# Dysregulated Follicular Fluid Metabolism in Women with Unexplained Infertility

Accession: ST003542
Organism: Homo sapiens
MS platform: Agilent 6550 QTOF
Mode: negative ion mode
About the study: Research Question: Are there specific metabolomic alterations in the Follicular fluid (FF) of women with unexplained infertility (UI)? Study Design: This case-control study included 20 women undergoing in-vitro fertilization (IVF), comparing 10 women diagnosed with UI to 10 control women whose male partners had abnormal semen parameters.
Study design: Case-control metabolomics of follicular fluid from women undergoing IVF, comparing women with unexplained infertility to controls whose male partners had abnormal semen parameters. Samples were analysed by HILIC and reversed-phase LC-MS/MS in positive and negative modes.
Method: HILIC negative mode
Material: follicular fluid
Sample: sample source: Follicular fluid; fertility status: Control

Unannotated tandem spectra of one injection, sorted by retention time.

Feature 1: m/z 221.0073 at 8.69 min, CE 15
130.977 40
131.980 6
148.987 100
149.988 16
150.981 3
166.864 7
168.862 4
176.869 2
201.990 4
202.830 3
203.827 18
203.871 3
205.819 3
221.008 31

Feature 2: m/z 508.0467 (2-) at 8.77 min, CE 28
406.575 12
420.067 47
420.233 8
420.568 23
421.068 7
511.280 24
795.119 6
796.151 10
813.147 6
839.119 11
840.137 100
841.138 46
842.139 18
843.142 8

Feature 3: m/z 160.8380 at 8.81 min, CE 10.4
101.019 18
118.021 39
119.002 11
119.027 15
130.961 23
147.880 14
160.837 100

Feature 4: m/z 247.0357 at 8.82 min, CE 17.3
115.014 44
133.063 72
134.039 29
149.988 49
154.940 69
156.941 96
175.036 67
188.965 31
207.001 37
208.954 98
209.955 61
210.971 88
217.017 100
229.962 74

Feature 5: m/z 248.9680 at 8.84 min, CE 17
105.031 2
119.040 3
121.024 2
148.007 3
150.984 6
155.983 2
175.072 2
178.977 9
180.855 2
205.137 5
216.838 3
217.023 3
232.026 2
248.967 100

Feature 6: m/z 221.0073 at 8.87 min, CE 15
130.978 43
148.987 100
149.985 8
150.984 11
168.861 4
203.827 4
221.007 43

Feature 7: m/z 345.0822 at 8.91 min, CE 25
107.033 16
119.014 69
121.025 22
128.032 9
181.042 11
226.165 10
237.038 13
248.967 33
253.031 35
254.026 12
258.124 10
286.927 11
303.186 11
345.081 100

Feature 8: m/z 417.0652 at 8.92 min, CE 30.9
106.026 7
107.035 24
119.012 7
148.987 10
166.034 7
198.993 5
209.043 11
238.042 6
255.201 5
300.075 11
329.041 8
329.087 100
330.088 22
331.089 5

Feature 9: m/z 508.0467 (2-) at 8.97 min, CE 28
118.028 9
393.090 7
406.067 6
407.587 9
419.568 6
420.060 16
420.567 10
421.079 10
795.136 8
811.141 7
840.011 7
840.137 100
841.140 52
842.142 21

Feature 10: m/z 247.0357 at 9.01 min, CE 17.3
109.037 21
114.950 19
125.844 17
146.927 26
150.983 100
159.006 20
160.062 20
162.018 17
175.039 29
178.982 20
189.010 23
210.969 19
220.004 27
228.928 18

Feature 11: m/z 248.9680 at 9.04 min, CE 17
108.018 5
111.999 2
135.025 4
145.018 2
148.961 3
159.029 3
162.858 2
167.010 5
178.055 3
178.979 7
190.048 3
208.938 6
210.938 5
248.966 100

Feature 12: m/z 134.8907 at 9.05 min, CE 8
100.922 22
113.922 8
115.018 11
117.011 13
118.896 3
134.891 100
